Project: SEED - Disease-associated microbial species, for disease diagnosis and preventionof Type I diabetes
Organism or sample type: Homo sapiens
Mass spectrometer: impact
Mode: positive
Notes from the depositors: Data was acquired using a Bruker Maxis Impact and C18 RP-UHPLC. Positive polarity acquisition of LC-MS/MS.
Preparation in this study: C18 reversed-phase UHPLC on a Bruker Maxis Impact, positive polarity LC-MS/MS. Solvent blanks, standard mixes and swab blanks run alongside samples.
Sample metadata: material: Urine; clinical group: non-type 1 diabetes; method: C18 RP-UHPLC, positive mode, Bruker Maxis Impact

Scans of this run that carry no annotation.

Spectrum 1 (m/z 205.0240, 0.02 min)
{"mass_to_charge": [84.960, 98.986, 102.971, 116.997, 120.982, 135.007, 144.992, 153.016, 156.973, 163.003, 174.985, 181.011, 184.970, 197.014], "i": [100, 54, 13, 39, 7, 18, 29, 11, 11, 30, 23, 11, 4, 3]}

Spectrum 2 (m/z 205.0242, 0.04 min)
{"mass_to_charge": [81.959, 84.961, 98.987, 102.970, 116.997, 120.980, 135.008, 144.992, 153.015, 156.976, 163.002, 174.985, 181.013, 184.968], "i": [3, 100, 37, 15, 26, 5, 23, 19, 5, 9, 23, 22, 7, 6]}

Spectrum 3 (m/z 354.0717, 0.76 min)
{"mass_to_charge": [120.044, 121.028, 190.016, 197.012, 207.110, 208.028, 215.022, 226.038, 244.049, 248.975, 252.017, 270.027, 288.039, 312.050], "i": [15, 14, 16, 20, 15, 44, 17, 78, 74, 18, 43, 100, 24, 22]}

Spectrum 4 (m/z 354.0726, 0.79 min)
{"mass_to_charge": [120.045, 121.029, 143.014, 179.001, 190.016, 208.028, 215.021, 226.037, 234.007, 244.048, 248.974, 252.018, 270.027, 288.037], "i": [21, 15, 15, 21, 16, 32, 15, 99, 20, 78, 15, 40, 100, 27]}

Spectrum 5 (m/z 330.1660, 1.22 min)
{"mass_to_charge": [84.044, 86.097, 105.033, 106.048, 149.059, 150.063, 178.019, 195.004, 196.028, 197.130, 206.012, 213.008, 224.024, 242.034], "i": [10, 14, 28, 6, 100, 7, 4, 4, 5, 13, 7, 6, 7, 5]}

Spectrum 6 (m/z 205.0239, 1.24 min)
{"mass_to_charge": [84.960, 98.986, 102.970, 116.997, 120.980, 132.046, 135.008, 144.082, 144.992, 153.016, 163.002, 174.982, 178.049, 181.014], "i": [100, 59, 17, 43, 10, 13, 25, 6, 25, 13, 33, 8, 27, 11]}

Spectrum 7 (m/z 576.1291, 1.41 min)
{"mass_to_charge": [105.034, 192.033, 210.043, 218.012, 228.054, 236.023, 254.034, 272.044, 327.101, 345.112, 371.092, 397.071, 415.081, 416.084], "i": [13, 17, 31, 19, 25, 46, 100, 26, 24, 22, 12, 42, 96, 22]}

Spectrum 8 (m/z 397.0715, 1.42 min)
{"mass_to_charge": [105.034, 144.082, 162.023, 174.023, 192.033, 210.043, 211.046, 218.013, 228.054, 229.058, 236.022, 254.032, 272.044, 296.057], "i": [13, 7, 5, 22, 61, 100, 7, 16, 74, 6, 34, 74, 19, 12]}

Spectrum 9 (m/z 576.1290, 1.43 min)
{"mass_to_charge": [105.033, 192.033, 210.044, 218.013, 228.054, 236.023, 254.033, 255.037, 272.044, 327.103, 345.111, 397.071, 415.081, 416.085], "i": [14, 18, 29, 16, 25, 46, 100, 12, 28, 26, 25, 45, 90, 20]}

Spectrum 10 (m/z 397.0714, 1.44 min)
{"mass_to_charge": [105.033, 144.081, 174.022, 192.033, 210.043, 211.047, 218.013, 228.054, 229.057, 236.023, 254.033, 255.036, 272.042, 296.055], "i": [15, 12, 27, 72, 100, 11, 14, 88, 9, 37, 87, 9, 21, 16]}

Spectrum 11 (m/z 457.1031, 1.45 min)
{"mass_to_charge": [174.022, 192.033, 210.044, 218.012, 228.053, 236.022, 254.034, 255.037, 272.044, 296.056, 327.101, 345.111, 397.072, 415.082], "i": [14, 36, 55, 15, 50, 43, 100, 12, 23, 6, 12, 10, 13, 27]}

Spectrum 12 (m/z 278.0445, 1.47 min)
{"mass_to_charge": [105.035, 162.022, 163.122, 174.023, 180.033, 185.107, 192.033, 198.043, 210.043, 228.054, 234.950, 236.024, 245.029, 254.034], "i": [10, 10, 10, 28, 10, 10, 73, 7, 100, 64, 13, 10, 9, 22]}

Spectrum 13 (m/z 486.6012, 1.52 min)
{"mass_to_charge": [105.033, 106.038, 180.065, 210.045, 236.023, 254.033, 309.083, 309.137, 310.075, 367.012, 453.032, 454.030, 471.040, 472.042], "i": [100, 5, 25, 6, 6, 6, 10, 7, 5, 9, 39, 9, 37, 6]}

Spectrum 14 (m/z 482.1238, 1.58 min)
{"mass_to_charge": [105.032, 160.028, 206.049, 236.059, 254.031, 259.075, 260.062, 276.014, 277.086, 278.087, 295.100, 303.067, 339.091, 383.083], "i": [8, 8, 8, 8, 9, 53, 13, 13, 100, 17, 15, 9, 13, 11]}

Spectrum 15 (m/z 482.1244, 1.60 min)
{"mass_to_charge": [116.002, 144.079, 188.039, 206.048, 218.048, 224.060, 236.060, 259.076, 260.066, 277.086, 278.082, 295.097, 303.067, 312.071], "i": [8, 8, 7, 9, 7, 9, 11, 54, 13, 100, 16, 7, 12, 12]}

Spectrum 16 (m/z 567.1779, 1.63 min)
{"mass_to_charge": [259.075, 260.076, 277.086, 278.088, 281.072, 295.097, 303.070, 312.071, 321.077, 344.129, 395.129, 479.198, 523.186, 567.176], "i": [52, 8, 100, 17, 6, 9, 34, 23, 6, 15, 5, 8, 5, 10]}

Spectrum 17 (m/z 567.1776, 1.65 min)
{"mass_to_charge": [259.075, 260.075, 277.086, 278.086, 281.071, 287.097, 295.097, 303.070, 304.078, 312.071, 321.076, 344.128, 479.199, 567.179], "i": [45, 6, 100, 11, 6, 5, 7, 33, 7, 24, 6, 13, 7, 13]}

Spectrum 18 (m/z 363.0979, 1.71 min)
{"mass_to_charge": [97.991, 105.033, 116.001, 134.012, 142.018, 160.028, 206.049, 210.043, 218.047, 236.058, 259.075, 260.061, 277.086, 278.090], "i": [21, 23, 17, 12, 17, 14, 17, 12, 21, 24, 55, 18, 100, 16]}

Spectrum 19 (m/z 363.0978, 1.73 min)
{"mass_to_charge": [97.991, 105.033, 116.002, 134.012, 160.028, 206.049, 210.043, 218.048, 224.060, 236.058, 259.075, 260.060, 277.086, 278.080], "i": [28, 14, 17, 12, 12, 25, 14, 23, 13, 32, 55, 17, 100, 16]}

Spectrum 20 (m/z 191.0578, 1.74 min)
{"mass_to_charge": [91.054, 96.014, 97.991, 124.007, 132.032, 140.001, 142.017, 157.028, 158.012, 160.030, 162.056, 176.024, 178.039, 185.023], "i": [100, 5, 6, 20, 5, 9, 33, 5, 14, 34, 8, 8, 4, 4]}

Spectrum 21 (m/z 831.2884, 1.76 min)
{"mass_to_charge": [259.075, 277.086, 303.065, 309.083, 312.071, 344.128, 345.127, 435.121, 479.197, 523.187, 524.192, 567.177, 568.180, 569.180], "i": [13, 37, 5, 6, 6, 20, 5, 25, 20, 17, 5, 100, 34, 5]}

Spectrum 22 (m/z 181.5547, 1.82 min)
{"mass_to_charge": [91.055, 92.058, 97.992, 105.034, 116.002, 124.006, 139.029, 140.002, 142.017, 158.013, 160.027, 163.039, 176.022, 178.038], "i": [100, 7, 8, 12, 6, 25, 7, 7, 48, 14, 24, 5, 6, 8]}

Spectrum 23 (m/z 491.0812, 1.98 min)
{"mass_to_charge": [97.992, 188.041, 224.059, 236.058, 259.075, 260.064, 277.085, 278.081, 287.099, 288.103, 295.098, 339.087, 405.028, 423.033], "i": [8, 10, 9, 13, 60, 20, 100, 11, 58, 13, 10, 13, 14, 7]}

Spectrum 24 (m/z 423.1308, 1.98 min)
{"mass_to_charge": [97.992, 142.018, 206.048, 210.045, 218.047, 224.059, 236.058, 259.075, 260.065, 277.086, 278.086, 295.096, 303.063, 321.077], "i": [6, 4, 5, 4, 4, 4, 9, 56, 8, 100, 15, 6, 4, 5]}

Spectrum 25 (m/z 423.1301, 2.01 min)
{"mass_to_charge": [97.992, 142.018, 160.027, 192.034, 206.048, 224.059, 236.059, 259.076, 260.074, 277.086, 278.089, 295.098, 321.077, 339.085], "i": [5, 4, 4, 4, 7, 5, 6, 59, 10, 100, 15, 7, 6, 7]}

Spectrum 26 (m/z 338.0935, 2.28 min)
{"mass_to_charge": [85.028, 100.076, 113.024, 131.031, 162.055, 163.057, 175.123, 198.998, 203.118, 221.128, 222.128, 233.967, 258.964, 276.974], "i": [2, 8, 9, 2, 100, 8, 3, 3, 5, 28, 4, 4, 19, 6]}

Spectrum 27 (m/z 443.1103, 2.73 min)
{"mass_to_charge": [126.969, 144.979, 162.996, 177.019, 187.003, 195.011, 205.012, 213.017, 214.997, 223.022, 229.038, 233.008, 251.015, 267.156], "i": [9, 18, 10, 16, 43, 18, 100, 11, 18, 27, 11, 59, 19, 14]}

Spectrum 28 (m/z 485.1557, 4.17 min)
{"mass_to_charge": [144.982, 162.992, 177.013, 187.002, 195.007, 205.013, 213.019, 214.997, 223.024, 233.007, 234.010, 251.018, 275.017, 293.030], "i": [14, 17, 8, 57, 11, 100, 12, 24, 29, 64, 9, 36, 14, 12]}

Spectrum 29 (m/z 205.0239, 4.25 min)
{"mass_to_charge": [84.960, 98.986, 102.970, 116.997, 120.978, 135.007, 144.992, 153.017, 156.974, 163.002, 174.984, 181.016], "i": [100, 46, 19, 32, 8, 19, 24, 11, 5, 28, 4, 11]}

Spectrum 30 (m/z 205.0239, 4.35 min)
{"mass_to_charge": [84.960, 98.986, 102.971, 116.998, 120.982, 135.007, 144.992, 153.017, 163.004, 174.983, 181.014], "i": [100, 38, 19, 36, 5, 22, 26, 10, 21, 6, 11]}

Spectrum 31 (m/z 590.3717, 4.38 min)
{"mass_to_charge": [215.178, 231.143, 273.112, 309.139, 327.118, 337.106, 351.155, 412.316, 414.338, 415.340, 416.302, 416.345, 588.318, 590.370], "i": [2, 4, 3, 10, 2, 3, 3, 2, 42, 13, 6, 2, 2, 100]}

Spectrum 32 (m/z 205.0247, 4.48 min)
{"mass_to_charge": [56.970, 84.961, 98.987, 102.970, 116.997, 120.982, 135.009, 144.992, 153.019, 163.003, 174.987, 181.014], "i": [5, 100, 55, 22, 33, 9, 18, 25, 12, 41, 12, 14]}

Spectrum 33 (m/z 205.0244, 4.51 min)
{"mass_to_charge": [84.960, 98.987, 102.970, 105.071, 116.997, 120.981, 135.007, 144.992, 153.017, 163.002, 174.981, 181.012], "i": [100, 44, 16, 3, 28, 5, 22, 17, 10, 15, 5, 4]}

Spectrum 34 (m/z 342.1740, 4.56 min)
{"mass_to_charge": [85.029, 105.036, 129.001, 144.102, 155.084, 163.075, 181.068, 182.074, 199.079, 200.083, 201.076, 283.102, 284.105, 342.172], "i": [55, 8, 10, 13, 7, 12, 99, 11, 100, 10, 6, 45, 8, 18]}

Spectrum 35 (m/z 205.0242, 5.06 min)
{"mass_to_charge": [84.938, 84.960, 98.986, 102.971, 116.996, 135.008, 144.993, 153.016, 163.001, 181.012], "i": [4, 100, 38, 16, 28, 17, 36, 4, 27, 11]}

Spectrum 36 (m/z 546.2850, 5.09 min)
{"mass_to_charge": [162.113, 163.119, 414.297, 478.290, 486.253, 487.262, 488.262, 504.184, 504.263, 505.265, 506.267, 522.275, 523.276], "i": [4, 4, 3, 7, 48, 15, 3, 3, 100, 31, 5, 46, 19]}

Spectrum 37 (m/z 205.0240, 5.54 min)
{"mass_to_charge": [84.960, 98.986, 102.970, 116.997, 120.981, 135.008, 144.993, 153.018, 163.001, 181.013], "i": [100, 37, 17, 31, 7, 25, 19, 10, 29, 9]}

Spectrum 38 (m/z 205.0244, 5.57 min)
{"mass_to_charge": [84.960, 98.987, 102.970, 116.997, 120.979, 135.007, 144.992, 153.018, 163.002, 181.011], "i": [100, 45, 16, 21, 3, 19, 24, 7, 14, 9]}

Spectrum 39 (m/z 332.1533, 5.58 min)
{"mass_to_charge": [84.958, 105.033, 144.988, 149.059, 150.063, 158.927, 176.938, 186.921, 194.950, 204.933, 214.917, 222.939, 232.927, 250.939], "i": [2, 23, 3, 100, 5, 13, 6, 5, 6, 7, 11, 3, 17, 24]}

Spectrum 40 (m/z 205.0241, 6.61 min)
{"mass_to_charge": [81.958, 84.960, 98.987, 102.970, 116.997, 120.968, 135.007, 144.992, 153.018, 163.003, 181.012], "i": [4, 100, 55, 15, 23, 5, 11, 22, 7, 20, 7]}

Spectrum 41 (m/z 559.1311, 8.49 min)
{"mass_to_charge": [220.934, 240.919, 288.920, 308.901, 330.882, 559.131], "i": [6, 5, 7, 6, 6, 100]}

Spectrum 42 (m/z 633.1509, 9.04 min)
{"mass_to_charge": [90.977, 158.966, 226.950, 337.104, 338.108, 390.856, 633.148], "i": [2, 7, 8, 100, 20, 2, 28]}

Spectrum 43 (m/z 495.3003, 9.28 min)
{"mass_to_charge": [90.976, 158.964, 226.951, 382.836, 400.845, 495.303], "i": [9, 20, 21, 4, 7, 100]}

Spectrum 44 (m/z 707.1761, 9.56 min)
{"mass_to_charge": [158.959, 226.951, 322.864, 337.101, 365.134, 390.856, 430.852, 644.008, 707.172], "i": [5, 11, 7, 7, 10, 5, 6, 5, 100]}

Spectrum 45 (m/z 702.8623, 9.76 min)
{"mass_to_charge": [90.977, 158.963, 226.952, 337.111, 362.924, 644.013], "i": [7, 18, 100, 6, 12, 3]}

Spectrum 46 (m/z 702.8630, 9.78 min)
{"mass_to_charge": [90.976, 158.964, 226.951, 227.952, 294.938, 330.885, 337.105, 362.930, 430.912, 540.778, 644.021], "i": [5, 22, 100, 5, 6, 6, 7, 10, 11, 4, 5]}

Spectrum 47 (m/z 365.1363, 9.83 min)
{"mass_to_charge": [90.977, 158.964, 184.886, 226.950, 365.136], "i": [100, 85, 11, 38, 45]}

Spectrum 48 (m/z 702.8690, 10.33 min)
{"mass_to_charge": [90.976, 158.964, 226.952, 227.950, 265.958, 294.940, 362.929, 365.137, 430.915], "i": [8, 25, 100, 3, 3, 13, 16, 3, 7]}

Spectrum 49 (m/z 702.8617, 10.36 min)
{"mass_to_charge": [90.978, 129.986, 158.964, 226.951, 227.955, 294.939, 362.930, 430.917], "i": [12, 2, 30, 100, 4, 4, 10, 8]}

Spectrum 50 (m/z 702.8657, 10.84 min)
{"mass_to_charge": [90.977, 158.964, 216.923, 226.951, 227.955, 228.959, 265.960, 294.940, 362.927, 430.917], "i": [8, 22, 2, 100, 4, 2, 3, 7, 15, 6]}

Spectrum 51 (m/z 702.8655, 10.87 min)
{"mass_to_charge": [90.977, 129.987, 158.964, 226.952, 227.955, 265.964, 294.939, 362.929, 430.914], "i": [8, 2, 27, 100, 4, 3, 6, 12, 4]}

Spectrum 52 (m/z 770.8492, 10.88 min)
{"mass_to_charge": [90.977, 129.987, 158.965, 226.952, 227.954, 265.963, 294.938, 362.927, 430.913], "i": [6, 2, 13, 100, 3, 3, 5, 18, 14]}

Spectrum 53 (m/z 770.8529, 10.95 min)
{"mass_to_charge": [90.978, 158.964, 226.952, 227.959, 228.957, 265.970, 294.938, 362.927, 430.912, 498.905], "i": [6, 21, 100, 4, 2, 2, 10, 26, 9, 2]}

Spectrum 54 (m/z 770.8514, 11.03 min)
{"mass_to_charge": [90.978, 158.965, 226.952, 227.953, 265.957, 294.940, 362.927, 430.912], "i": [5, 20, 100, 4, 3, 7, 22, 15]}

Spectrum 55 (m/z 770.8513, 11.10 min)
{"mass_to_charge": [90.976, 158.964, 226.951, 227.950, 294.939, 362.927, 430.914], "i": [4, 18, 100, 3, 8, 22, 11]}

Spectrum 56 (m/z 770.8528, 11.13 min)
{"mass_to_charge": [90.977, 158.964, 226.952, 227.954, 228.954, 265.964, 294.939, 362.927, 430.916], "i": [5, 19, 100, 5, 2, 3, 8, 20, 13]}

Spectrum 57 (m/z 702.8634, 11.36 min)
{"mass_to_charge": [90.977, 158.964, 226.951, 227.955, 228.957, 294.940, 362.927, 430.916], "i": [6, 23, 100, 6, 2, 9, 20, 9]}

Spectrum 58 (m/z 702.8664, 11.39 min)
{"mass_to_charge": [90.977, 158.963, 226.952, 227.959, 294.939, 362.928, 430.912], "i": [6, 23, 100, 3, 5, 13, 6]}

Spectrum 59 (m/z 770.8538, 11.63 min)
{"mass_to_charge": [90.977, 158.964, 226.951, 227.955, 294.939, 362.927, 430.912, 498.902], "i": [5, 12, 100, 4, 6, 21, 12, 2]}

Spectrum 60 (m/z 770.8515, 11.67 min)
{"mass_to_charge": [90.978, 158.963, 226.951, 227.957, 294.937, 362.927, 430.914, 498.903], "i": [5, 15, 100, 3, 10, 18, 17, 3]}

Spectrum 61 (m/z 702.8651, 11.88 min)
{"mass_to_charge": [90.978, 158.964, 226.951, 227.955, 294.939, 362.927, 430.915], "i": [7, 22, 100, 5, 7, 14, 5]}

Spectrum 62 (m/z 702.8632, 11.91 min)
{"mass_to_charge": [90.977, 158.964, 226.951, 227.953, 294.941, 362.927, 430.912], "i": [7, 23, 100, 3, 5, 14, 8]}

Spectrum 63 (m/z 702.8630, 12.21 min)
{"mass_to_charge": [90.977, 158.963, 226.951, 227.955, 228.957, 294.941, 362.925, 430.918], "i": [10, 25, 100, 4, 3, 5, 13, 6]}

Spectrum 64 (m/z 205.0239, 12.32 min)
{"mass_to_charge": [81.961, 84.961, 85.966, 98.987, 101.985, 102.970, 116.997, 120.980, 135.007, 135.978, 144.992, 153.018, 163.002, 181.012], "i": [2, 100, 3, 57, 3, 23, 43, 4, 27, 2, 33, 8, 24, 11]}

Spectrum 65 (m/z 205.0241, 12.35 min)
{"mass_to_charge": [84.960, 98.987, 102.971, 116.997, 120.980, 135.008, 144.992, 153.019, 163.003, 174.982, 181.013], "i": [100, 53, 20, 24, 7, 16, 23, 8, 21, 3, 8]}
